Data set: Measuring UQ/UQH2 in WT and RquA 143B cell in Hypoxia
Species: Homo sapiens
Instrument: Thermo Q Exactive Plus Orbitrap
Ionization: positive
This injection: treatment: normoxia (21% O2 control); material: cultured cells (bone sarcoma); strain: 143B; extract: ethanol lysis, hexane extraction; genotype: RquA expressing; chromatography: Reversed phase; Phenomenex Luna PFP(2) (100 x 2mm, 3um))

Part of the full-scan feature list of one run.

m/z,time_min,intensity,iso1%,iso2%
634.627,4.72,2.5e5,-,-
642.578,4.72,9.8e5,-,-
621.603,4.72,9.1e5,-,-
603.597,4.72,8.5e5,32,-
836.618,4.72,2.4e5,-,-
807.566,4.73,3.4e5,-,-
781.556,4.73,2.8e5,-,-
643.588,4.73,4.3e5,24,-
616.554,4.73,2.6e5,-,-
622.614,4.81,2.8e5,42,18
614.623,4.81,1.3e6,-,-
635.617,4.81,4.5e5,-,-
628.612,4.81,2.8e5,-,-
634.614,4.82,9.9e5,-,-
616.604,4.82,8.7e5,45,-
656.594,4.82,3.2e5,47,-
628.607,4.84,2.4e5,-,-
840.735,4.84,2.2e5,-,-
610.615,4.85,3.1e5,46,-
608.596,4.85,2.8e5,49,-
603.522,4.86,3.8e5,41,-
862.718,4.87,3.5e5,-,-
790.569,4.87,4.2e5,-,-
714.539,4.88,2.7e5,45,-
647.459,4.88,5.9e6,46,11
740.556,4.88,3.6e5,46,-
863.714,4.88,2.1e5,-,-
791.571,4.88,2.1e5,-,-
836.604,4.88,2.8e5,42,-
822.621,4.88,2.5e5,60,-
628.619,4.88,2.4e5,46,-
750.408,4.88,5.2e5,52,-
670.610,4.90,3.8e6,47,12
752.408,4.90,3.2e5,39,9
610.185,4.90,2.4e6,59,45
648.629,4.91,8.2e6,47,-
630.619,4.91,7.4e6,47,-
656.635,4.92,2.4e5,50,-
674.644,4.93,3.0e5,46,-
610.612,4.94,2.2e5,44,-
604.604,4.96,1.9e6,44,-
622.614,4.96,1.9e6,46,-
644.593,4.96,3.7e5,43,17
632.630,4.99,1.7e6,-,-
606.619,5.02,4.6e5,40,8
650.643,5.03,1.2e6,46,13
662.645,5.04,3.9e5,48,14
644.635,5.04,3.0e5,49,-
624.629,5.08,2.8e5,44,46
658.610,5.09,3.1e5,49,-
636.629,5.10,8.0e5,48,-
618.619,5.10,7.4e5,-,-
619.622,5.11,3.3e5,-,-
628.625,5.13,2.1e5,-,-
600.609,5.14,2.6e5,-,-
616.588,5.16,2.7e5,-,-
638.650,5.16,2.4e5,-,-
628.619,5.17,2.2e5,-,-
658.650,5.18,7.5e5,48,-
676.660,5.18,9.2e5,49,13
615.585,5.18,5.2e5,-,-
684.203,5.20,2.2e6,66,53
672.626,5.23,9.8e5,46,12
650.644,5.24,5.3e6,47,12
632.634,5.24,5.0e6,46,-
864.679,5.24,2.5e5,-,-
634.646,5.26,1.3e6,38,-
615.622,5.26,3.9e5,-,-
615.631,5.33,4.9e5,-,-
664.659,5.41,2.7e5,51,16
646.650,5.42,2.2e5,-,-
628.626,5.44,2.1e5,45,-
636.666,5.60,4.3e5,47,-
660.665,5.60,3.4e5,47,-
678.675,5.60,4.2e5,48,14
848.691,5.62,6.7e6,64,28
760.221,5.74,5.9e5,50,24
758.222,5.74,9.8e5,-,-
759.222,5.75,6.9e5,-,-
870.583,5.76,2.1e5,56,28
722.505,5.89,2.6e5,51,-
764.519,5.95,3.0e5,-,-
832.240,6.56,5.5e5,81,-
834.240,6.57,3.8e5,56,29
881.757,7.04,2.4e5,-,-
908.258,7.62,2.4e5,-,-
906.259,7.63,2.8e5,91,-
748.608,7.72,2.2e5,-,-
748.628,7.91,2.2e5,-,-
748.609,8.07,2.0e5,-,-
748.633,8.23,2.3e5,-,-
748.612,8.28,2.0e5,-,-
748.623,8.31,2.0e5,-,-
748.509,9.43,3.8e5,-,-
748.531,9.47,3.9e5,-,-
748.509,9.53,4.0e5,-,-
748.532,9.56,3.6e5,-,-
756.547,9.70,2.9e5,-,-
714.540,9.70,2.6e5,-,-
850.659,9.71,3.8e5,59,-
804.592,9.71,3.1e5,-,-
748.519,9.71,1.4e7,49,14
768.589,9.71,7.4e6,48,-
740.523,9.71,7.3e6,49,-
790.529,9.71,6.7e6,53,-
794.606,9.71,5.8e6,52,51
759.572,9.71,2.8e6,-,-
792.579,9.71,2.3e6,47,-
820.623,9.71,2.1e6,55,83
824.649,9.71,1.7e6,46,-
722.503,9.71,1.6e6,54,-
798.630,9.71,1.5e6,-,-
800.661,9.71,8.5e5,49,-
816.681,9.71,7.6e5,44,-
799.660,9.71,6.6e5,-,-
848.645,9.71,4.8e5,57,-
826.677,9.71,4.2e5,47,35
766.538,9.71,1.2e7,48,-
810.600,9.71,8.3e6,47,-
772.590,9.71,6.7e6,47,-
834.601,9.71,3.9e6,53,-
764.515,9.71,2.6e6,50,-
836.618,9.71,2.5e6,48,-
780.591,9.71,2.3e6,51,-
742.572,9.71,1.7e6,43,-
706.554,9.71,1.6e6,-,-
809.596,9.71,7.6e5,-,-
860.625,9.71,7.0e5,57,-
625.518,9.71,6.1e5,-,-
842.677,9.71,5.1e5,-,-
864.655,9.71,4.6e5,56,-
862.635,9.71,4.1e5,-,-
728.547,9.71,3.4e5,-,-
607.498,9.71,3.2e5,-,-
649.516,9.71,2.7e5,59,-
833.585,9.71,2.3e5,-,-
868.680,9.71,2.2e5,51,-
774.649,9.71,5.0e6,45,14
806.590,9.71,6.5e5,-,-
752.546,9.71,5.8e5,-,-
840.657,9.71,3.2e5,-,-
839.637,9.71,3.1e5,-,-
852.681,9.71,2.9e5,-,-
714.525,9.71,2.9e5,44,-
746.573,9.72,1.9e7,45,-
703.575,9.72,8.4e6,46,-
784.585,9.72,7.5e6,44,-
690.509,9.72,2.4e6,38,-
754.565,9.72,8.9e5,48,-
838.638,9.72,7.8e5,34,-
803.680,9.72,4.0e5,-,-
796.040,9.72,3.6e5,-,-
729.596,9.72,3.1e5,-,-
798.030,9.72,2.7e5,-,-
777.023,9.72,2.5e5,74,-
817.040,9.72,2.0e5,96,-
758.570,9.72,6.1e6,-,-
818.604,9.72,1.0e6,52,-
717.561,9.72,8.3e5,-,-
832.584,9.72,4.3e5,-,-
862.650,9.72,3.8e5,-,-
702.536,9.72,3.5e5,-,-
664.491,9.72,2.1e5,-,-
808.591,9.72,1.4e6,-,-
605.547,9.72,9.7e5,49,-
788.043,9.72,3.2e5,-,-
800.037,9.72,2.8e5,-,-
813.694,9.72,1.7e6,-,-
803.480,9.72,4.7e5,-,-
753.539,9.72,4.5e5,-,-
807.596,9.72,4.0e5,-,-
793.039,9.72,3.6e5,-,-
797.017,9.72,3.5e5,-,-
785.008,9.72,3.4e5,-,-
847.464,9.72,3.4e5,-,-
792.025,9.72,3.1e5,-,-
801.050,9.72,2.8e5,-,-
819.064,9.72,2.3e5,-,-
664.495,9.72,2.1e5,-,-
763.026,9.72,2.0e5,-,-
805.429,9.72,5.4e5,-,-
756.577,9.72,4.2e5,-,-
769.037,9.72,3.7e5,-,-
824.464,9.72,3.4e5,45,-
797.031,9.72,3.2e5,-,-
800.046,9.72,2.8e5,-,-
833.607,9.72,2.4e5,-,-
805.054,9.72,2.3e5,-,-
846.468,9.72,2.2e5,-,-
861.472,9.72,2.2e5,-,-
813.065,9.72,2.1e5,-,-
783.028,9.72,4.6e5,-,-
755.026,9.72,3.9e5,61,-
781.041,9.72,3.5e5,-,-
754.029,9.72,3.3e5,-,-
806.054,9.72,3.2e5,-,-
849.493,9.72,3.0e5,-,-
803.056,9.72,2.8e5,-,-
772.014,9.72,2.5e5,-,-
787.029,9.72,2.3e5,-,-
770.020,9.72,2.3e5,-,-
771.011,9.72,2.1e5,-,-
748.023,9.72,2.1e5,-,-
776.025,9.73,4.4e5,105,-
775.027,9.73,4.2e5,-,-
808.056,9.73,3.4e5,73,-
791.025,9.73,2.8e5,-,-
802.504,9.73,2.6e5,-,-
820.060,9.73,2.3e5,78,-
817.528,9.73,2.1e5,-,-
823.461,9.73,5.4e5,-,-
863.502,9.73,4.9e5,-,-
805.455,9.73,4.9e5,62,-
768.036,9.73,4.3e5,-,-
822.467,9.73,3.9e5,-,-
807.061,9.73,3.5e5,-,-
790.042,9.73,3.0e5,-,-
821.489,9.73,2.3e5,-,-
764.016,9.73,2.2e5,-,-
889.510,9.73,2.1e5,87,-
765.039,9.73,2.1e5,-,-
782.040,9.73,5.4e5,-,-
799.047,9.73,3.0e5,-,-
785.019,9.73,2.9e5,-,-
826.657,9.73,2.9e5,-,-
697.898,9.73,2.5e5,95,-
801.524,9.73,2.2e5,-,-
887.499,9.73,2.1e5,-,-
888.506,9.73,2.0e5,-,-
874.498,9.73,2.0e5,-,-
841.703,9.73,2.0e5,-,-
804.467,9.73,4.1e5,-,-
780.038,9.73,3.1e5,-,-
807.048,9.73,2.8e5,-,-
875.506,9.73,2.2e5,87,-
810.082,9.73,2.1e5,-,-
774.040,9.73,3.0e5,-,-
777.031,9.73,2.7e5,70,93
850.499,9.73,2.4e5,-,-
789.037,9.74,4.8e5,-,-
862.484,9.74,3.9e5,-,-
626.522,9.74,3.1e5,-,-
864.500,9.74,3.1e5,67,-
784.024,9.74,3.0e5,-,-
814.070,9.74,2.2e5,-,-
815.705,9.74,2.0e6,48,-
775.527,9.74,6.5e5,-,-
761.036,9.74,4.3e5,-,-
762.034,9.74,3.5e5,-,-
802.059,9.74,3.1e5,-,-
702.527,9.74,2.7e5,-,-
815.076,9.74,2.3e5,79,-
767.028,9.74,2.8e5,-,-
814.054,9.74,2.4e5,-,-
848.491,9.74,2.2e5,-,-
792.030,9.74,3.1e5,-,-
777.519,9.74,2.4e5,-,-
760.040,9.75,2.2e5,-,-
803.068,9.75,2.1e5,-,-
706.576,9.75,1.8e6,-,-
804.593,9.75,2.2e5,-,-
848.645,9.75,3.4e5,-,-
803.666,9.75,2.5e5,-,-
842.672,9.76,3.2e5,-,-
850.660,9.76,2.3e5,-,-
864.649,9.76,2.9e5,-,-
790.538,9.77,1.0e6,-,-
706.576,9.77,1.7e6,-,-
803.668,9.78,2.3e5,-,-
817.711,9.78,2.5e5,-,-
748.531,9.80,2.7e6,-,-
749.532,9.83,9.4e5,-,-
749.532,9.85,7.8e5,-,-
706.558,9.87,9.9e5,-,-
706.574,9.90,9.5e5,-,-
790.649,9.97,3.8e5,-,-
